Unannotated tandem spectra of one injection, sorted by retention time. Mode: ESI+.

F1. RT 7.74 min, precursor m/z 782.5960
184.0738 <100.00>
185.0769 <6.93>

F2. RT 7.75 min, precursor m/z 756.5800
184.0741 <100.00>
185.0776 <5.11>

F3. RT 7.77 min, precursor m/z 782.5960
184.0742 <100.00>
185.0770 <8.05>

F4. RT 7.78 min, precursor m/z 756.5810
184.0738 <100.00>
185.0764 <6.69>

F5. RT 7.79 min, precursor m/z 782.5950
184.0738 <100.00>
185.0765 <7.90>

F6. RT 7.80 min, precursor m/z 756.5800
184.0740 <100.00>
185.0771 <6.34>

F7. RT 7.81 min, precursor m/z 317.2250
136.9312 <100.00>
219.1741 <68.80>
234.9027 <70.38>
277.2240 <70.59>
297.3396 <74.21>

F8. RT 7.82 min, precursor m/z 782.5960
184.0739 <100.00>
185.0766 <6.77>

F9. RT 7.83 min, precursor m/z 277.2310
81.0727 <41.89>
93.0697 <52.44>
95.0492 <42.07>
135.1181 <48.44>
151.1123 <100.00>
161.1319 <49.53>
165.1277 <56.22>
195.9298 <66.74>
231.2121 <54.29>
235.1712 <78.68>

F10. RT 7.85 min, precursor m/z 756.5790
184.0740 <100.00>
185.0782 <6.00>

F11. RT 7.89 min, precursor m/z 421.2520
146.9840 <25.27>
203.0461 <11.66>
221.0550 <12.92>
321.1442 <100.00>
322.1469 <10.44>
341.1784 <4.81>

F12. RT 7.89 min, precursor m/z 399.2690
83.0845 <13.26>
101.0968 <28.69>
143.0120 <10.38>
199.0739 <100.00>
283.2626 <6.12>
296.2938 <7.09>
299.1615 <45.48>
300.1619 <7.65>
357.1476 <23.83>
358.1496 <8.29>

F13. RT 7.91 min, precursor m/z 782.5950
184.0737 <100.00>
185.0760 <8.14>

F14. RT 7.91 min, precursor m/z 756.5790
184.0735 <100.00>
185.0769 <5.59>

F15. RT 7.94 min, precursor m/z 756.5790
184.0740 <100.00>
185.0761 <4.91>

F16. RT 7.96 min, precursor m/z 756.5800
184.0738 <100.00>
185.0773 <5.40>

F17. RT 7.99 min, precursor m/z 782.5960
184.0738 <100.00>
185.0770 <7.59>

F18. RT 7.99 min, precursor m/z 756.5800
184.0735 <100.00>
185.0777 <6.03>

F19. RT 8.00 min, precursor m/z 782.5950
184.0737 <100.00>
185.0768 <7.35>

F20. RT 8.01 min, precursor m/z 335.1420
81.0699 <100.00>
93.0731 <69.95>
95.0860 <83.60>
99.0433 <65.61>
109.1050 <69.60>
119.0835 <68.73>
153.0479 <74.14>
203.1487 <66.22>
252.8804 <79.76>
320.2538 <94.99>

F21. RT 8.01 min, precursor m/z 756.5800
184.0740 <100.00>
185.0761 <5.79>

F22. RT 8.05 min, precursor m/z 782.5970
184.0738 <100.00>
185.0771 <6.54>

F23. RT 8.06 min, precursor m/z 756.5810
184.0739 <100.00>
185.0767 <5.77>

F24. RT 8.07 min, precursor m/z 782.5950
184.0737 <100.00>
185.0764 <7.25>

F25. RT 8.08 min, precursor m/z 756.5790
184.0739 <100.00>
185.0768 <5.35>

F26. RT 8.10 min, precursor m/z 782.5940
184.0741 <100.00>
185.0765 <7.66>

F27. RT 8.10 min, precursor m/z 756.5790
184.0739 <100.00>
185.0770 <4.46>

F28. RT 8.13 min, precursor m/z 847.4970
184.0733 <100.00>

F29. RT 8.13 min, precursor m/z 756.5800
184.0739 <100.00>
185.0770 <6.23>

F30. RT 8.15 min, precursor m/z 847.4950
184.0737 <100.00>

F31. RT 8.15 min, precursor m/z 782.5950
184.0738 <100.00>
185.0771 <8.55>

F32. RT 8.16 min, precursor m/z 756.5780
184.0739 <100.00>
185.0772 <5.59>

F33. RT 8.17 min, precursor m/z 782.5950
184.0738 <100.00>
185.0777 <7.08>

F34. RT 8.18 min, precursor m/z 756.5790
184.0737 <100.00>
185.0761 <5.06>

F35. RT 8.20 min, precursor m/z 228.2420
81.0717 <72.04>
93.0719 <100.00>
116.1028 <48.42>
131.0852 <45.59>
135.0831 <50.74>
139.0088 <72.78>
159.0888 <72.98>
171.0615 <44.85>
171.1101 <47.78>
212.2360 <92.60>

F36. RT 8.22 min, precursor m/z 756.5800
184.0739 <100.00>
185.0767 <5.96>

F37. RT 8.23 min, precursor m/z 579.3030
89.0602 <2.53>
230.9933 <4.17>
249.0050 <3.41>
341.0484 <3.53>
353.2658 <100.00>
354.2694 <25.02>
355.2709 <3.60>
539.2604 <4.24>
561.2686 <2.82>
563.3937 <3.01>

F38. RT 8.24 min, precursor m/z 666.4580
184.0737 <100.00>
185.0759 <6.67>

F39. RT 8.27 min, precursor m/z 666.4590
184.0737 <100.00>
185.0770 <6.49>

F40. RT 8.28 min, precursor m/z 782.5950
184.0738 <100.00>
185.0765 <7.60>

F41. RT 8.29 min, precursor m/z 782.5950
184.0740 <100.00>
185.0770 <7.26>

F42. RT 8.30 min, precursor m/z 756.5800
184.0741 <100.00>
185.0760 <4.93>

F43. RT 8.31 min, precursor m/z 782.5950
184.0738 <100.00>
185.0770 <6.59>

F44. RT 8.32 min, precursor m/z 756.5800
184.0739 <100.00>
185.0771 <4.99>

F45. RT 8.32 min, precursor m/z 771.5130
184.0737 <100.00>

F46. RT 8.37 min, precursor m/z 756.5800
184.0742 <100.00>
185.0771 <5.72>

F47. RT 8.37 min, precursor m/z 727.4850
133.0854 <40.28>
184.0718 <100.00>
467.3684 <43.99>
575.5075 <64.16>
687.3987 <39.95>
711.5627 <71.32>

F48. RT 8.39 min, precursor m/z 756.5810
184.0738 <100.00>
185.0763 <6.08>

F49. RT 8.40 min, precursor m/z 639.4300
89.0587 <100.00>
313.2812 <60.52>

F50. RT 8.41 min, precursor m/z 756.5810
184.0740 <100.00>
185.0771 <5.73>

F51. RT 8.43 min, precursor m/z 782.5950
184.0737 <100.00>
185.0768 <6.67>

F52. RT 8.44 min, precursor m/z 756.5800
184.0740 <100.00>
185.0776 <5.62>

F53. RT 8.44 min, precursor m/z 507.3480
176.9926 <62.47>
195.0026 <94.75>
313.2726 <54.72>
371.1629 <55.37>
415.2217 <46.31>
424.1440 <78.92>
425.1482 <54.51>
426.1398 <100.00>
427.1441 <41.35>
428.1313 <30.43>

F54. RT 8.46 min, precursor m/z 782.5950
184.0739 <100.00>
185.0766 <6.27>

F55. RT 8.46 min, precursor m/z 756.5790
184.0738 <100.00>
185.0772 <5.27>

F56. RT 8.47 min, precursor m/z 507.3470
176.9920 <30.01>
195.0031 <94.58>
313.2716 <37.65>
371.1640 <30.06>
415.2189 <24.28>
424.1462 <72.78>
425.1446 <49.87>
426.1402 <100.00>
427.1465 <23.31>
489.2599 <17.93>

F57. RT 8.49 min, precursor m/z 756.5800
184.0740 <100.00>
185.0767 <5.81>

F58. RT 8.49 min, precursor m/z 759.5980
184.0740 <100.00>
185.0764 <10.67>
719.3380 <5.27>
720.3403 <2.08>

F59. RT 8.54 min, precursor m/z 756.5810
184.0739 <100.00>
185.0766 <5.08>

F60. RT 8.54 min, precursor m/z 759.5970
184.0737 <100.00>
185.0777 <9.45>
719.3336 <3.89>

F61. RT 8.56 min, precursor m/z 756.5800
184.0741 <100.00>
185.0770 <5.07>

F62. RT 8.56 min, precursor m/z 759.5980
184.0739 <100.00>
185.0761 <10.44>
186.0769 <2.51>
719.3334 <3.80>

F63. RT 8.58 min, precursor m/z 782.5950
184.0739 <100.00>
185.0773 <7.37>

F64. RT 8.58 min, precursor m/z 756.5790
184.0741 <100.00>
185.0770 <5.53>

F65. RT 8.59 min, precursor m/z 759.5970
184.0739 <100.00>
185.0781 <9.24>
186.0781 <2.52>
719.3263 <2.28>

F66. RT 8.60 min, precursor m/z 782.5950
184.0740 <100.00>
185.0777 <7.54>

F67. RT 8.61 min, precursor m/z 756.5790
184.0742 <100.00>
185.0779 <6.82>

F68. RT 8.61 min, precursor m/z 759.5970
184.0739 <100.00>
185.0767 <9.49>
186.0776 <2.29>

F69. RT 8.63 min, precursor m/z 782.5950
184.0739 <100.00>
185.0761 <7.30>

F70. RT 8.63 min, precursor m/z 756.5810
184.0739 <100.00>
185.0759 <5.56>

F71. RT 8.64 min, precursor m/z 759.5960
184.0738 <100.00>
185.0766 <9.28>
186.0786 <2.25>

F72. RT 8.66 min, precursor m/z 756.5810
184.0740 <100.00>
185.0768 <5.48>

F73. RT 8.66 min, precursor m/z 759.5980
184.0735 <100.00>
185.0759 <10.63>
186.0762 <2.57>

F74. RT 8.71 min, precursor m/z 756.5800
184.0742 <100.00>
185.0764 <5.40>

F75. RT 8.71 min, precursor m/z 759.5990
184.0740 <100.00>
185.0773 <9.59>
186.0782 <2.01>

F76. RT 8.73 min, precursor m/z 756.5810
184.0738 <100.00>
185.0761 <5.58>

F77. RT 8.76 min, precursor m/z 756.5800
184.0741 <100.00>
185.0763 <5.25>

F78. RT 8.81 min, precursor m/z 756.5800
184.0740 <100.00>
184.1114 <2.17>
185.0770 <5.77>

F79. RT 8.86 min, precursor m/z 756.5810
184.0742 <100.00>
184.1126 <2.04>
185.0771 <4.89>

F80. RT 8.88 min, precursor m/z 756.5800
184.0737 <100.00>
184.1114 <2.10>
185.0771 <5.87>

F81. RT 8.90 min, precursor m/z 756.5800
184.0742 <100.00>
185.0766 <5.66>

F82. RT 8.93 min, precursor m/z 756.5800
184.0741 <100.00>
185.0770 <5.19>

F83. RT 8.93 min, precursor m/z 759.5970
184.0739 <100.00>
185.0769 <8.95>
186.0776 <2.19>

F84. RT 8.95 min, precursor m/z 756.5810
184.0740 <100.00>
185.0764 <6.28>

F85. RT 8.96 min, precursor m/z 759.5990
184.0738 <100.00>
185.0768 <8.67>

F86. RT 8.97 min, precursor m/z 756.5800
184.0740 <100.00>
184.1131 <2.05>
185.0777 <5.08>

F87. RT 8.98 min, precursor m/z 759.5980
184.0738 <100.00>
185.0770 <9.19>
186.0773 <2.14>

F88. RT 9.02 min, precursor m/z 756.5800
184.0740 <100.00>
184.1118 <2.19>
185.0766 <5.58>

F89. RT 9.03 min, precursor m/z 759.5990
184.0738 <100.00>
185.0768 <9.64>
186.0782 <2.16>

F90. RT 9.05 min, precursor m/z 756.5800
184.0739 <100.00>
184.1120 <2.28>
185.0775 <5.73>

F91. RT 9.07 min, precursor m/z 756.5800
184.0739 <100.00>
184.1118 <2.29>
185.0768 <5.59>

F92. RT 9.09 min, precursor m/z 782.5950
184.0740 <100.00>
184.1132 <2.32>
185.0770 <6.40>

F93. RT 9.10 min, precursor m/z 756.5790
184.0739 <100.00>
185.0765 <5.62>

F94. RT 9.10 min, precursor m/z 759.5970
184.0739 <100.00>
185.0768 <9.86>
186.0785 <2.25>

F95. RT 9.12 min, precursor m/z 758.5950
184.0740 <100.00>
185.0770 <9.92>

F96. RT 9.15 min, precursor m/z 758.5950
184.0738 <100.00>
185.0774 <8.74>

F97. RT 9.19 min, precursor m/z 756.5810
184.0742 <100.00>
184.1125 <2.25>
185.0764 <5.04>

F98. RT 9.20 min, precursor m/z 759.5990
184.0738 <100.00>
185.0774 <8.84>
186.0786 <2.29>

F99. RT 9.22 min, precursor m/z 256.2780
88.0764 <85.25>
102.0924 <100.00>
109.1014 <14.43>
130.1241 <20.24>
144.1406 <13.72>
175.1410 <17.10>
240.2660 <16.95>

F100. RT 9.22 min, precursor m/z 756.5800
184.0742 <100.00>
184.1129 <2.29>
185.0773 <5.69>

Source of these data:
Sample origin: Camellia sinensis
Study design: Interlaboratory comparison of untargeted mass spectrometry data on green tea samples. Tea samples were each analysed in triplicate to assess sources of variability between labs and instruments.
Material: green tea
Study: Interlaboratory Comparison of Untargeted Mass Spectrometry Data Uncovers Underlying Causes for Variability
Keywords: natural products, green tea, comparison
MassIVE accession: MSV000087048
